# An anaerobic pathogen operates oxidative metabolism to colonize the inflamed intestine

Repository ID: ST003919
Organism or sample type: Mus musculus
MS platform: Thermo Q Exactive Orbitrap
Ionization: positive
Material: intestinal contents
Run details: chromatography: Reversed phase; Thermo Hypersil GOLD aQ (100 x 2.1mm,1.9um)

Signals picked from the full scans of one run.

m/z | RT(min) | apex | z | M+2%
517.3307 | 14.22 | 3.6e6 | 1 | 3
500.3040 | 14.22 | 9.9e5 | 1 | 6
482.2935 | 14.22 | 8.8e5 | 1 | 7
87.0808 | 14.23 | 8.4e5 | - | -
74.0964 | 14.23 | 1.4e6 | - | -
563.3360 | 14.23 | 8.9e5 | 1 | 6
87.0808 | 14.26 | 7.4e5 | - | -
429.2609 | 14.26 | 3.8e6 | 1 | -
837.5480 | 14.26 | 3.4e6 | 1 | -
285.6642 | 14.26 | 1.0e6 | 1 | -
355.2629 | 14.27 | 4.1e6 | - | -
83.0608 | 14.27 | 2.2e6 | - | -
468.3319 | 14.27 | 7.5e5 | - | -
506.3475 | 14.27 | 9.2e5 | 1 | -
305.1745 | 14.28 | 1.4e6 | 1 | -
379.2953 | 14.28 | 8.0e6 | 1 | 3
118.0861 | 14.28 | 2.9e6 | 1 | -
472.3033 | 14.28 | 1.7e6 | 1 | -
356.2662 | 14.28 | 1.0e6 | 1 | -
87.0808 | 14.29 | 8.2e5 | - | -
80.0497 | 14.29 | 7.7e5 | - | -
74.0964 | 14.30 | 1.7e6 | - | -
383.3266 | 14.31 | 1.9e6 | 1 | 4
361.2847 | 14.33 | 1.3e6 | 1 | 4
550.3407 | 14.37 | 9.0e5 | 1 | 5
118.0861 | 14.38 | 2.3e6 | - | -
678.3845 | 14.38 | 2.1e6 | 1 | 8
235.1692 | 14.40 | 7.9e5 | 1 | -
553.2941 | 14.40 | 1.6e6 | 1 | 3
74.0964 | 14.42 | 2.7e6 | 1 | -
532.3995 | 14.43 | 1.5e6 | 1 | 8
504.3681 | 14.44 | 2.8e6 | 1 | 5
487.3416 | 14.44 | 1.8e6 | 1 | 5
118.0861 | 14.45 | 2.6e6 | - | -
80.0498 | 14.46 | 7.8e5 | - | -
500.3039 | 14.46 | 5.8e6 | 1 | 5
522.2860 | 14.46 | 8.0e5 | 1 | 6
680.4002 | 14.46 | 7.3e5 | 1 | 12
517.3306 | 14.47 | 3.2e6 | 1 | 5
426.3212 | 14.48 | 2.7e6 | 1 | 3
373.2735 | 14.48 | 1.2e6 | 1 | 4
550.3408 | 14.48 | 9.2e5 | 1 | 4
461.3008 | 14.48 | 8.9e5 | 1 | 6
490.3527 | 14.48 | 4.2e6 | 1 | 5
473.3262 | 14.48 | 2.7e6 | 1 | 5
518.3841 | 14.48 | 2.2e6 | 1 | 6
74.0964 | 14.48 | 1.1e6 | - | -
407.2791 | 14.50 | 1.9e6 | 1 | 4
429.2611 | 14.50 | 7.6e5 | 1 | 6
158.1540 | 14.53 | 4.4e6 | 1 | 1
80.0498 | 14.53 | 7.7e5 | - | -
118.0861 | 14.54 | 2.3e6 | - | -
87.0808 | 14.56 | 8.0e5 | - | -
74.0964 | 14.57 | 1.2e6 | - | -
490.3526 | 14.58 | 9.3e5 | 1 | 5
90.5262 | 14.58 | 8.8e5 | - | -
473.3261 | 14.58 | 7.6e5 | 1 | 4
423.2740 | 14.59 | 2.7e6 | 1 | 4
273.2535 | 14.61 | 4.2e6 | 1 | -
250.1777 | 14.61 | 2.0e6 | 1 | -
118.0861 | 14.62 | 2.5e6 | - | -
80.0498 | 14.62 | 7.9e5 | - | -
279.0933 | 14.63 | 2.1e6 | 1 | 2
90.5262 | 14.63 | 7.9e5 | - | -
489.3210 | 14.63 | 7.5e5 | 1 | 4
511.3031 | 14.63 | 9.0e5 | 1 | 5
80.0498 | 14.65 | 7.5e5 | - | -
74.0964 | 14.65 | 1.3e6 | - | -
517.3160 | 14.66 | 2.3e6 | 1 | 6
534.3424 | 14.66 | 1.1e6 | 1 | 6
482.3475 | 14.66 | 1.1e6 | 1 | 6
424.3055 | 14.67 | 1.5e6 | 1 | -
118.0861 | 14.70 | 2.3e6 | - | -
321.1696 | 14.71 | 8.9e5 | 1 | -
389.2684 | 14.73 | 1.1e6 | 1 | 4
87.0808 | 14.79 | 8.1e5 | - | -
90.5262 | 14.79 | 7.6e5 | - | -
118.0861 | 14.80 | 2.4e6 | - | -
300.2168 | 14.80 | 1.5e6 | 1 | -
272.1855 | 14.80 | 1.4e6 | 1 | -
255.1590 | 14.80 | 1.2e6 | 1 | -
83.0608 | 14.81 | 2.0e6 | - | -
80.0498 | 14.81 | 8.3e5 | - | -
373.2736 | 14.83 | 4.7e6 | 1 | 3
391.2840 | 14.83 | 1.3e6 | 1 | 4
454.3525 | 14.83 | 9.9e5 | 1 | -
943.5257 | 14.83 | 8.5e5 | 1 | 17
74.0964 | 14.83 | 1.2e6 | - | -
83.0609 | 14.83 | 2.1e6 | - | -
118.0861 | 14.84 | 2.6e6 | - | -
83.0609 | 14.86 | 2.0e6 | - | -
74.0964 | 14.86 | 1.4e6 | - | -
424.3056 | 14.86 | 5.4e6 | 1 | 3
371.2579 | 14.86 | 7.4e5 | 1 | -
407.2790 | 14.91 | 2.5e6 | 1 | 3
118.0861 | 14.91 | 2.6e6 | - | -
83.0608 | 14.91 | 2.2e6 | - | -
382.2585 | 14.91 | 8.1e5 | 1 | -
555.3096 | 14.92 | 1.1e6 | 1 | -
391.2840 | 14.94 | 8.1e6 | 1 | 4
468.3320 | 14.94 | 3.0e6 | 1 | -
83.0608 | 14.94 | 2.9e6 | - | -
431.2765 | 14.94 | 1.9e6 | 1 | -
80.0498 | 14.94 | 1.0e6 | - | -
799.5717 | 14.94 | 8.0e5 | 1 | -
319.1903 | 14.94 | 5.3e6 | 1 | -
92.7327 | 14.94 | 2.7e6 | - | -
90.8409 | 14.94 | 1.4e6 | - | -
92.8441 | 14.94 | 1.4e6 | - | -
408.3107 | 14.94 | 1.4e6 | 1 | -
106.5784 | 14.94 | 1.4e6 | - | -
244.6378 | 14.94 | 7.9e5 | 2 | -
90.9524 | 14.94 | 7.6e5 | - | -
924.5417 | 14.95 | 1.6e6 | 1 | 17
90.5262 | 14.96 | 8.5e5 | - | -
454.3525 | 14.97 | 4.7e6 | 1 | -
118.0861 | 14.97 | 2.7e6 | - | -
87.0808 | 14.98 | 9.5e5 | - | -
490.3526 | 15.01 | 1.0e6 | 1 | 5
564.3563 | 15.01 | 1.0e6 | 1 | 5
118.0861 | 15.02 | 2.3e6 | - | -
489.3209 | 15.03 | 1.3e6 | 1 | 5
74.0964 | 15.04 | 1.6e6 | - | -
358.2585 | 15.04 | 7.9e5 | 1 | -
118.0861 | 15.07 | 2.2e6 | - | -
83.0609 | 15.08 | 2.1e6 | - | -
90.5262 | 15.08 | 8.2e5 | - | -
74.0964 | 15.09 | 1.4e6 | - | -
87.0808 | 15.10 | 8.1e5 | - | -
90.5262 | 15.12 | 7.7e5 | - | -
118.0861 | 15.12 | 2.3e6 | - | -
118.0861 | 15.14 | 2.3e6 | - | -
343.2953 | 15.15 | 3.5e6 | 1 | 2
118.0861 | 15.15 | 2.3e6 | - | -
357.2785 | 15.15 | 1.2e6 | 1 | -
230.2479 | 15.16 | 1.4e6 | 1 | -
118.0861 | 15.17 | 2.3e6 | - | -
83.0608 | 15.19 | 1.9e6 | - | -
290.2688 | 15.21 | 7.0e6 | 1 | 1
74.0964 | 15.21 | 1.5e6 | - | -
90.5262 | 15.21 | 8.0e5 | - | -
90.5262 | 15.23 | 8.1e5 | - | -
317.2685 | 15.24 | 1.8e6 | 1 | 2
281.2474 | 15.24 | 1.1e6 | 1 | -
299.2580 | 15.24 | 1.0e6 | 1 | -
118.0861 | 15.24 | 2.3e6 | - | -
83.0608 | 15.24 | 2.0e6 | 1 | -
432.2379 | 15.25 | 1.8e6 | 1 | 4
404.2066 | 15.25 | 1.4e6 | 1 | 3
83.0608 | 15.27 | 2.1e6 | - | -
118.0861 | 15.28 | 2.2e6 | - | -
391.2840 | 15.28 | 1.4e6 | 1 | 4
84.0812 | 15.29 | 8.8e6 | - | -
118.0861 | 15.31 | 2.3e6 | - | -
74.0964 | 15.32 | 1.9e6 | - | -
288.2531 | 15.32 | 8.6e5 | 1 | -
118.0861 | 15.32 | 2.3e6 | - | -
74.0964 | 15.32 | 2.3e6 | - | -
84.0812 | 15.33 | 8.6e6 | - | -
118.0861 | 15.35 | 2.3e6 | - | -
518.3474 | 15.36 | 8.5e5 | 1 | 7
118.0861 | 15.36 | 2.3e6 | - | -
501.3208 | 15.36 | 1.9e6 | 1 | 6
84.0812 | 15.37 | 8.3e6 | - | -
84.0812 | 15.39 | 8.4e6 | - | -
84.0812 | 15.41 | 7.9e6 | - | -
118.0861 | 15.41 | 2.2e6 | - | -
200.2372 | 15.42 | 8.1e5 | 1 | -
118.0861 | 15.42 | 2.1e6 | - | -
336.1802 | 15.43 | 2.7e6 | 1 | 2
364.2115 | 15.43 | 2.2e6 | 1 | 2
84.0812 | 15.44 | 8.7e6 | 1 | -
319.1538 | 15.44 | 1.7e6 | 1 | 2
83.0608 | 15.44 | 1.9e6 | - | -
488.2753 | 15.46 | 2.0e6 | 1 | 4
533.3333 | 15.46 | 7.7e5 | 1 | 5
90.5262 | 15.49 | 7.5e5 | - | -
84.0812 | 15.53 | 8.0e6 | - | -
118.0861 | 15.53 | 2.4e6 | - | -
84.0812 | 15.55 | 8.1e6 | - | -
534.3459 | 15.56 | 1.1e6 | 1 | 5
84.0812 | 15.56 | 7.8e6 | - | -
84.0812 | 15.57 | 8.6e6 | - | -
84.0812 | 15.59 | 7.9e6 | - | -
214.2529 | 15.59 | 1.3e6 | 1 | -
83.0609 | 15.60 | 1.9e6 | - | -
90.5262 | 15.62 | 7.7e5 | - | -
118.0861 | 15.63 | 2.4e6 | - | -
357.2786 | 15.63 | 1.5e6 | 1 | 3
375.2892 | 15.64 | 9.1e5 | 1 | 5
337.2347 | 15.64 | 1.1e6 | 1 | -
360.3106 | 15.64 | 3.4e6 | 1 | 2
315.2529 | 15.64 | 3.4e6 | 1 | 2
297.2424 | 15.64 | 2.2e6 | 1 | 1
83.0608 | 15.64 | 2.1e6 | - | -
272.2583 | 15.64 | 1.1e6 | 1 | -
279.2318 | 15.64 | 1.0e6 | 1 | -
84.0813 | 15.65 | 8.4e6 | - | -
84.0812 | 15.67 | 8.7e6 | - | -
118.0861 | 15.69 | 2.3e6 | - | -
